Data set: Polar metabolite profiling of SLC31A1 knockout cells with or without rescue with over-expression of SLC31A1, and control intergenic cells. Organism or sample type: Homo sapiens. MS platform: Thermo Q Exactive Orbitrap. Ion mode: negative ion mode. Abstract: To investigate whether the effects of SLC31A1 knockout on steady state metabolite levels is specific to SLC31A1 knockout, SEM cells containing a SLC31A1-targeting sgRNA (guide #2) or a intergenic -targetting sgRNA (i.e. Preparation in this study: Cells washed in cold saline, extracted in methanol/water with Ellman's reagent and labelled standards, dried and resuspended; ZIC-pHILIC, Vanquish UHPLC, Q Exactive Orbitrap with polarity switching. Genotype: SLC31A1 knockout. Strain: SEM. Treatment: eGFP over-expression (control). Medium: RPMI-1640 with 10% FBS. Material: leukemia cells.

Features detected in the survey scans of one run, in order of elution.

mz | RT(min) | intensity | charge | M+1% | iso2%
235.046 | 8.67 | 1.0e6 | - | - | -
403.093 | 8.67 | 6.6e5 | - | - | -
317.995 | 8.67 | 4.7e5 | - | - | -
318.978 | 8.67 | 4.5e5 | - | - | -
325.881 | 8.67 | 3.4e5 | - | - | -
266.002 | 8.67 | 3.9e6 | - | - | -
343.980 | 8.67 | 2.1e6 | - | - | -
159.011 | 8.67 | 1.8e6 | - | - | -
268.018 | 8.67 | 1.8e6 | - | - | -
315.985 | 8.67 | 1.6e6 | - | - | -
192.051 | 8.67 | 1.6e6 | - | - | -
179.056 | 8.67 | 1.2e6 | - | - | -
346.992 | 8.67 | 1.2e6 | - | - | -
326.881 | 8.67 | 1.1e6 | - | - | -
191.037 | 8.67 | 1.0e6 | - | - | -
317.980 | 8.67 | 9.6e5 | - | - | -
267.998 | 8.67 | 9.3e5 | - | - | -
323.882 | 8.67 | 8.6e5 | - | - | -
133.020 | 8.67 | 8.1e5 | - | - | -
546.959 | 8.67 | 7.9e5 | 1 | 34 | -
322.880 | 8.67 | 7.0e5 | - | - | -
428.933 | 8.67 | 7.0e5 | - | - | -
277.057 | 8.67 | 6.9e5 | - | - | -
270.798 | 8.67 | 6.3e5 | - | - | -
120.977 | 8.67 | 6.2e5 | - | - | -
395.007 | 8.67 | 5.9e5 | - | - | -
119.035 | 8.67 | 5.9e5 | - | - | -
420.955 | 8.67 | 5.6e5 | - | - | -
361.990 | 8.67 | 5.3e5 | - | - | -
439.017 | 8.67 | 5.3e5 | - | - | -
342.978 | 8.67 | 5.1e5 | - | - | -
291.092 | 8.67 | 4.9e5 | - | - | -
283.959 | 8.67 | 4.8e5 | - | - | -
185.969 | 8.67 | 4.6e5 | - | - | -
283.011 | 8.67 | 4.5e5 | - | - | -
392.943 | 8.67 | 4.3e5 | - | - | -
220.993 | 8.67 | 4.2e5 | - | - | -
488.003 | 8.67 | 4.0e5 | - | - | -
452.911 | 8.67 | 3.9e5 | - | - | -
345.995 | 8.67 | 3.9e5 | - | - | -
395.171 | 8.67 | 3.5e5 | - | - | -
299.966 | 8.67 | 3.5e5 | - | - | -
274.057 | 8.67 | 3.4e5 | - | - | -
440.964 | 8.67 | 3.3e5 | - | - | -
233.030 | 8.67 | 3.2e5 | - | - | -
282.014 | 8.67 | 3.1e5 | - | - | -
561.970 | 8.69 | 7.0e5 | 1 | 37 | -
283.987 | 8.69 | 6.1e5 | - | - | -
232.046 | 8.69 | 3.5e5 | - | - | -
189.021 | 8.70 | 2.5e6 | - | - | -
326.065 | 8.70 | 2.0e6 | - | - | -
170.833 | 8.70 | 1.5e6 | - | - | -
313.969 | 8.70 | 1.3e6 | - | - | -
155.866 | 8.70 | 1.3e6 | - | - | -
88.004 | 8.70 | 1.3e6 | - | - | -
195.906 | 8.70 | 1.1e6 | - | - | -
187.036 | 8.70 | 8.7e5 | - | - | -
189.052 | 8.70 | 7.8e5 | - | - | -
102.020 | 8.70 | 7.6e5 | - | - | -
294.009 | 8.70 | 6.6e5 | - | - | -
188.025 | 8.70 | 6.5e5 | - | - | -
321.063 | 8.70 | 6.4e5 | - | - | -
358.973 | 8.70 | 6.1e5 | - | - | -
328.062 | 8.70 | 6.0e5 | - | - | -
201.017 | 8.70 | 6.0e5 | - | - | -
357.976 | 8.70 | 5.8e5 | - | - | -
198.017 | 8.70 | 5.7e5 | - | - | -
279.072 | 8.70 | 5.6e5 | - | - | -
257.925 | 8.70 | 5.4e5 | - | - | -
196.029 | 8.70 | 5.2e5 | - | - | -
230.980 | 8.70 | 5.0e5 | - | - | -
320.007 | 8.70 | 4.5e5 | - | - | -
285.009 | 8.70 | 4.3e5 | - | - | -
466.961 | 8.70 | 4.1e5 | - | - | -
251.041 | 8.70 | 3.9e5 | - | - | -
379.007 | 8.70 | 3.8e5 | - | - | -
408.010 | 8.70 | 3.8e5 | - | - | -
266.014 | 8.70 | 3.7e5 | - | - | -
285.046 | 8.70 | 3.5e5 | - | - | -
380.906 | 8.70 | 3.4e5 | - | - | -
370.972 | 8.70 | 3.1e5 | - | - | -
235.057 | 8.72 | 1.3e6 | - | - | -
388.983 | 8.72 | 5.2e5 | - | - | -
290.088 | 8.73 | 3.3e6 | - | - | -
132.886 | 8.73 | 1.9e6 | - | - | -
193.035 | 8.73 | 1.7e6 | - | - | -
253.056 | 8.73 | 1.6e6 | - | - | -
283.030 | 8.73 | 1.5e6 | - | - | -
211.931 | 8.73 | 1.0e6 | - | - | -
251.945 | 8.73 | 7.8e5 | - | - | -
132.030 | 8.73 | 7.3e5 | - | - | -
272.883 | 8.73 | 7.1e5 | 1 | 30 | -
217.083 | 8.73 | 6.9e5 | - | - | -
166.018 | 8.73 | 6.9e5 | - | - | -
202.036 | 8.73 | 6.5e5 | - | - | -
422.953 | 8.73 | 6.3e5 | - | - | -
311.006 | 8.73 | 5.6e5 | - | - | -
237.992 | 8.73 | 5.4e5 | - | - | -
335.902 | 8.73 | 5.3e5 | - | - | -
144.870 | 8.73 | 4.6e5 | - | - | -
279.999 | 8.73 | 3.9e5 | - | - | -
180.991 | 8.73 | 3.9e5 | - | - | -
144.030 | 8.73 | 3.9e5 | - | - | -
174.041 | 8.73 | 3.7e5 | - | - | -
277.931 | 8.73 | 3.2e5 | - | - | -
378.971 | 8.73 | 3.2e5 | - | - | -
275.935 | 8.73 | 3.1e5 | - | - | -
260.918 | 8.73 | 3.1e5 | - | - | -
312.908 | 8.75 | 3.6e6 | - | - | -
330.919 | 8.75 | 2.8e6 | 1 | 26 | 47
316.962 | 8.75 | 3.0e5 | - | - | -
197.958 | 8.75 | 1.9e6 | - | - | -
336.899 | 8.75 | 1.8e6 | 1 | 23 | -
276.932 | 8.75 | 1.2e6 | - | - | -
112.999 | 8.75 | 8.5e5 | - | - | -
96.922 | 8.75 | 8.4e5 | - | - | -
246.057 | 8.75 | 7.2e5 | - | - | -
329.923 | 8.75 | 7.1e5 | - | - | -
200.951 | 8.75 | 6.4e5 | - | - | -
236.928 | 8.75 | 4.9e5 | - | - | -
352.876 | 8.75 | 4.8e5 | - | - | -
302.928 | 8.75 | 4.5e5 | - | - | -
233.935 | 8.75 | 3.8e5 | - | - | -
282.033 | 8.75 | 3.6e5 | - | - | -
418.940 | 8.75 | 3.6e5 | - | - | -
315.905 | 8.75 | 3.1e5 | - | - | -
244.046 | 8.75 | 3.0e5 | - | - | -
258.921 | 8.78 | 2.3e6 | - | - | -
319.007 | 8.78 | 1.7e6 | - | - | -
185.987 | 8.78 | 1.5e6 | - | - | -
254.939 | 8.78 | 1.2e6 | - | - | -
313.909 | 8.78 | 1.0e6 | - | - | -
204.051 | 8.78 | 1.0e6 | - | - | -
199.954 | 8.78 | 1.0e6 | - | - | -
361.007 | 8.78 | 9.5e5 | - | - | -
270.898 | 8.78 | 8.3e5 | - | - | -
134.046 | 8.78 | 8.2e5 | - | - | -
280.995 | 8.78 | 7.6e5 | - | - | -
292.892 | 8.78 | 6.4e5 | - | - | -
180.859 | 8.78 | 5.1e5 | - | - | -
396.865 | 8.78 | 4.7e5 | - | - | -
290.906 | 8.78 | 4.1e5 | - | - | -
350.875 | 8.78 | 3.8e5 | - | - | -
174.861 | 8.78 | 3.8e5 | - | - | -
172.842 | 8.78 | 3.7e5 | - | - | -
259.921 | 8.78 | 3.4e5 | - | - | -
356.916 | 8.78 | 3.3e5 | - | - | -
442.867 | 8.78 | 3.1e5 | - | - | -
287.912 | 8.80 | 1.8e6 | 1 | 15 | -
364.889 | 8.80 | 1.6e6 | 1 | 13 | 58
310.902 | 8.80 | 1.2e6 | 1 | 34 | -
370.869 | 8.80 | 5.3e5 | - | - | -
286.003 | 8.80 | 4.7e5 | - | - | -
209.934 | 8.81 | 3.1e6 | - | - | -
252.942 | 8.81 | 2.9e6 | - | - | -
143.010 | 8.81 | 1.9e6 | - | - | -
234.931 | 8.81 | 1.9e6 | - | - | -
233.924 | 8.81 | 1.6e6 | - | - | -
314.905 | 8.81 | 1.4e6 | - | - | -
220.046 | 8.81 | 1.3e6 | - | - | -
311.912 | 8.81 | 1.1e6 | - | - | -
154.947 | 8.81 | 1.1e6 | - | - | -
206.067 | 8.81 | 1.1e6 | - | - | -
146.046 | 8.81 | 8.1e5 | - | - | -
348.877 | 8.81 | 7.7e5 | - | - | -
99.020 | 8.81 | 7.5e5 | - | - | -
346.879 | 8.81 | 7.4e5 | - | - | -
170.046 | 8.81 | 6.8e5 | - | - | -
250.057 | 8.81 | 6.7e5 | - | - | -
354.876 | 8.81 | 6.2e5 | - | - | -
310.971 | 8.81 | 6.0e5 | - | - | -
275.054 | 8.81 | 4.9e5 | - | - | -
148.994 | 8.81 | 4.9e5 | - | - | -
389.986 | 8.81 | 4.8e5 | - | - | -
269.901 | 8.81 | 4.6e5 | - | - | -
135.902 | 8.81 | 4.0e5 | - | - | -
248.054 | 8.81 | 3.9e5 | - | - | -
414.877 | 8.81 | 3.8e5 | - | - | -
309.916 | 8.81 | 3.8e5 | - | - | -
334.095 | 8.81 | 3.6e5 | - | - | -
290.052 | 8.81 | 3.6e5 | - | - | -
360.011 | 8.81 | 3.2e5 | - | - | -
371.019 | 8.83 | 3.8e6 | 1 | 12 | -
172.958 | 8.83 | 3.7e6 | - | - | -
166.835 | 8.83 | 2.3e6 | - | - | -
251.004 | 8.83 | 2.2e6 | - | - | -
130.062 | 8.83 | 2.1e6 | - | - | -
391.033 | 8.83 | 2.0e6 | 1 | 11 | -
268.901 | 8.83 | 1.9e6 | - | - | -
372.971 | 8.83 | 1.8e6 | 1 | 12 | -
263.041 | 8.83 | 1.1e6 | - | - | -
168.832 | 8.83 | 1.0e6 | - | - | -
237.124 | 8.83 | 9.4e5 | - | - | -
289.909 | 8.83 | 9.4e5 | - | - | -
234.922 | 8.83 | 8.6e5 | - | - | -
412.073 | 8.83 | 8.4e5 | - | - | -
111.009 | 8.83 | 8.0e5 | - | - | -
100.926 | 8.83 | 6.7e5 | - | - | -
390.982 | 8.83 | 6.5e5 | - | - | -
351.877 | 8.83 | 6.5e5 | - | - | -
70.946 | 8.83 | 5.8e5 | - | - | -
450.949 | 8.83 | 5.0e5 | - | - | -
202.029 | 8.83 | 5.0e5 | - | - | -
245.030 | 8.83 | 4.9e5 | - | - | -
228.051 | 8.83 | 4.8e5 | - | - | -
321.003 | 8.83 | 4.2e5 | - | - | -
294.179 | 8.83 | 3.8e5 | - | - | -
387.993 | 8.83 | 3.7e5 | - | - | -
188.056 | 8.83 | 3.1e5 | - | - | -
294.993 | 8.85 | 2.0e6 | - | - | -
331.093 | 8.85 | 6.5e5 | - | - | -
329.029 | 8.85 | 5.0e5 | - | - | -
166.028 | 8.86 | 3.6e6 | - | - | -
439.149 | 8.86 | 2.1e6 | 1 | 26 | -
162.041 | 8.86 | 1.3e6 | - | - | -
318.064 | 8.86 | 1.0e6 | 1 | 29 | -
183.007 | 8.86 | 9.4e5 | - | - | -
212.928 | 8.86 | 8.7e5 | - | - | -
383.048 | 8.86 | 5.8e5 | - | - | -
157.014 | 8.86 | 5.7e5 | - | - | -
250.007 | 8.86 | 4.8e5 | - | - | -
168.984 | 8.86 | 4.3e5 | - | - | -
352.029 | 8.86 | 4.2e5 | - | - | -
341.964 | 8.86 | 3.7e5 | - | - | -
236.078 | 8.88 | 9.1e5 | - | - | -
275.093 | 8.88 | 8.2e5 | - | - | -
293.997 | 8.88 | 5.7e5 | - | - | -
364.042 | 8.88 | 5.0e5 | - | - | -
290.069 | 8.88 | 4.5e5 | - | - | -
409.987 | 8.88 | 3.4e5 | - | - | -
264.983 | 8.89 | 4.1e6 | - | - | -
213.982 | 8.89 | 3.8e6 | - | - | -
218.067 | 8.89 | 3.0e6 | - | - | -
147.030 | 8.89 | 3.0e6 | - | - | -
293.176 | 8.89 | 2.6e6 | - | - | -
153.869 | 8.89 | 2.1e6 | - | - | -
360.971 | 8.89 | 1.8e6 | - | - | -
282.993 | 8.89 | 1.6e6 | - | - | -
234.062 | 8.89 | 1.4e6 | - | - | -
237.062 | 8.89 | 1.4e6 | - | - | -
379.069 | 8.89 | 1.3e6 | - | - | -
342.960 | 8.89 | 1.3e6 | - | - | -
362.042 | 8.89 | 1.3e6 | - | - | -
223.046 | 8.89 | 1.2e6 | - | - | -
168.024 | 8.89 | 1.2e6 | - | - | -
173.009 | 8.89 | 1.2e6 | - | - | -
127.004 | 8.89 | 1.1e6 | - | - | -
130.999 | 8.89 | 1.1e6 | - | - | -
313.061 | 8.89 | 1.1e6 | - | - | -
329.153 | 8.89 | 9.7e5 | - | - | -
245.971 | 8.89 | 9.6e5 | - | - | -
288.053 | 8.89 | 8.9e5 | - | - | -
72.943 | 8.89 | 8.7e5 | - | - | -
183.013 | 8.89 | 8.7e5 | - | - | -
291.036 | 8.89 | 8.6e5 | - | - | -
168.836 | 8.89 | 7.7e5 | - | - | -
263.987 | 8.89 | 7.6e5 | - | - | -
172.830 | 8.89 | 7.3e5 | - | - | -
178.992 | 8.89 | 7.1e5 | - | - | -
254.078 | 8.89 | 7.0e5 | - | - | -
303.036 | 8.89 | 6.8e5 | - | - | -
104.035 | 8.89 | 6.5e5 | - | - | -
246.062 | 8.89 | 5.9e5 | - | - | -
316.013 | 8.89 | 5.7e5 | - | - | -
345.995 | 8.89 | 5.5e5 | - | - | -
413.077 | 8.89 | 5.4e5 | - | - | -
305.051 | 8.89 | 5.3e5 | - | - | -
390.037 | 8.89 | 5.1e5 | - | - | -
426.954 | 8.89 | 5.1e5 | - | - | -
281.997 | 8.89 | 5.0e5 | - | - | -
283.023 | 8.89 | 5.0e5 | - | - | -
151.994 | 8.89 | 4.9e5 | - | - | -
304.049 | 8.89 | 4.8e5 | - | - | -
351.990 | 8.89 | 4.7e5 | - | - | -
378.072 | 8.89 | 4.4e5 | - | - | -
324.865 | 8.89 | 4.3e5 | - | - | -
141.019 | 8.89 | 3.9e5 | - | - | -
267.085 | 8.89 | 3.9e5 | - | - | -
317.068 | 8.89 | 3.8e5 | - | - | -
307.067 | 8.89 | 3.5e5 | - | - | -
344.075 | 8.89 | 3.5e5 | - | - | -
288.121 | 8.89 | 3.5e5 | - | - | -
407.990 | 8.89 | 3.4e5 | - | - | -
167.989 | 8.89 | 3.1e5 | - | - | -
346.992 | 8.90 | 2.6e6 | 1 | 14 | -
361.023 | 8.90 | 2.4e6 | 1 | 11 | -
292.084 | 8.90 | 1.8e6 | - | - | -
303.017 | 8.90 | 1.4e6 | - | - | -
299.025 | 8.90 | 9.9e5 | - | - | -
378.036 | 8.90 | 8.0e5 | - | - | -
360.026 | 8.90 | 7.3e5 | - | - | -
298.029 | 8.90 | 4.2e5 | - | - | -
322.027 | 8.90 | 3.0e5 | - | - | -
305.032 | 8.91 | 3.9e6 | 1 | 13 | -
379.033 | 8.91 | 3.7e6 | 1 | 15 | -
363.038 | 8.91 | 3.7e6 | - | - | -
323.043 | 8.91 | 3.3e6 | 1 | 13 | -
394.987 | 8.91 | 3.1e6 | - | - | -
132.868 | 8.91 | 3.0e6 | - | - | -
306.052 | 8.91 | 2.8e6 | - | - | -
791.941 | 8.91 | 2.8e6 | - | - | -
353.090 | 8.91 | 2.8e6 | 1 | 24 | -
277.037 | 8.91 | 2.7e6 | - | - | -
586.993 | 8.91 | 2.5e6 | 1 | 18 | -
138.014 | 8.91 | 2.3e6 | - | - | -
134.865 | 8.91 | 2.1e6 | - | - | -
398.955 | 8.91 | 1.4e6 | - | - | -
321.027 | 8.91 | 1.3e6 | - | - | -
278.057 | 8.91 | 1.2e6 | - | - | -
142.999 | 8.91 | 1.2e6 | - | - | -
84.009 | 8.91 | 1.1e6 | - | - | -
249.042 | 8.91 | 1.1e6 | - | - | -
350.042 | 8.91 | 1.1e6 | - | - | -
322.046 | 8.91 | 1.0e6 | - | - | -
286.050 | 8.91 | 1.0e6 | - | - | -
304.036 | 8.91 | 1.0e6 | - | - | -
136.863 | 8.91 | 1.0e6 | - | - | -
332.031 | 8.91 | 1.0e6 | - | - | -
235.027 | 8.91 | 9.7e5 | - | - | -
214.996 | 8.91 | 9.5e5 | - | - | -
291.017 | 8.91 | 9.4e5 | - | - | -
196.025 | 8.91 | 8.9e5 | - | - | -
306.064 | 8.91 | 8.5e5 | - | - | -
277.943 | 8.91 | 8.1e5 | - | - | -
276.041 | 8.91 | 8.1e5 | - | - | -
395.007 | 8.91 | 8.1e5 | - | - | -
245.015 | 8.91 | 8.0e5 | - | - | -
349.059 | 8.91 | 7.9e5 | - | - | -
262.074 | 8.91 | 7.9e5 | - | - | -
137.007 | 8.91 | 7.9e5 | - | - | -
233.011 | 8.91 | 7.8e5 | - | - | -
270.014 | 8.91 | 7.7e5 | 1 | 16 | -
323.079 | 8.91 | 7.2e5 | - | - | -
247.046 | 8.91 | 6.6e5 | - | - | -
220.993 | 8.91 | 6.6e5 | - | - | -
364.981 | 8.91 | 6.4e5 | - | - | -
431.088 | 8.91 | 6.2e5 | - | - | -
142.015 | 8.91 | 6.2e5 | - | - | -
556.982 | 8.91 | 6.2e5 | - | - | -
295.048 | 8.91 | 6.1e5 | - | - | -
261.006 | 8.91 | 5.8e5 | - | - | -
171.030 | 8.91 | 5.6e5 | - | - | -
395.171 | 8.91 | 5.5e5 | - | - | -
230.067 | 8.91 | 5.5e5 | - | - | -
198.041 | 8.91 | 5.3e5 | - | - | -
297.095 | 8.91 | 5.3e5 | - | - | -
245.958 | 8.91 | 5.2e5 | - | - | -
293.032 | 8.91 | 5.1e5 | - | - | -
187.006 | 8.91 | 5.1e5 | - | - | -
199.991 | 8.91 | 5.0e5 | - | - | -
274.057 | 8.91 | 5.0e5 | - | - | -
328.896 | 8.91 | 5.0e5 | - | - | -
320.031 | 8.91 | 4.9e5 | - | - | -
291.089 | 8.91 | 4.8e5 | - | - | -
289.037 | 8.91 | 4.8e5 | - | - | -
215.020 | 8.91 | 4.7e5 | - | - | -
448.020 | 8.91 | 4.6e5 | - | - | -
359.997 | 8.91 | 4.3e5 | - | - | -
318.867 | 8.91 | 4.3e5 | - | - | -
302.020 | 8.91 | 4.3e5 | - | - | -
261.996 | 8.91 | 4.1e5 | - | - | -
134.936 | 8.91 | 3.9e5 | - | - | -
393.982 | 8.91 | 3.8e5 | - | - | -
290.020 | 8.91 | 3.7e5 | - | - | -
486.976 | 8.91 | 3.5e5 | - | - | -
495.892 | 8.91 | 3.2e5 | - | - | -
229.959 | 8.91 | 3.0e5 | - | - | -
244.987 | 8.91 | 3.0e5 | - | - | -
349.022 | 8.93 | 3.6e6 | 1 | 14 | -
291.969 | 8.93 | 3.1e6 | - | - | -
367.069 | 8.93 | 1.5e6 | 1 | 16 | -
293.966 | 8.93 | 1.2e6 | - | - | -
263.058 | 8.93 | 1.1e6 | - | - | -
331.012 | 8.93 | 9.3e5 | - | - | -
263.022 | 8.93 | 7.5e5 | - | - | -
279.016 | 8.93 | 7.4e5 | - | - | -
366.037 | 8.93 | 7.4e5 | - | - | -
371.047 | 8.93 | 6.5e5 | - | - | -
367.032 | 8.94 | 3.6e6 | 1 | 8 | 9
308.067 | 8.94 | 3.6e6 | - | - | -
294.069 | 8.94 | 3.4e6 | 1 | 13 | -
165.048 | 8.94 | 2.7e6 | - | - | -
138.890 | 8.94 | 2.0e6 | - | - | -
264.041 | 8.94 | 1.9e6 | - | - | -
160.842 | 8.94 | 1.8e6 | - | - | -
383.064 | 8.94 | 1.7e6 | 1 | 12 | -
190.040 | 8.94 | 1.6e6 | - | - | -
291.053 | 8.94 | 1.5e6 | - | - | -
443.048 | 8.94 | 1.5e6 | - | - | -
162.839 | 8.94 | 1.5e6 | - | - | -
325.059 | 8.94 | 1.3e6 | - | - | -
395.063 | 8.94 | 1.2e6 | - | - | -
369.013 | 8.94 | 1.1e6 | - | - | -
348.026 | 8.94 | 9.9e5 | - | - | -
165.050 | 8.94 | 8.8e5 | - | - | -
442.052 | 8.94 | 8.1e5 | - | - | -
243.083 | 8.94 | 8.0e5 | - | - | -
345.068 | 8.94 | 7.9e5 | - | - | -
323.026 | 8.94 | 5.8e5 | - | - | -
357.068 | 8.94 | 5.6e5 | - | - | -
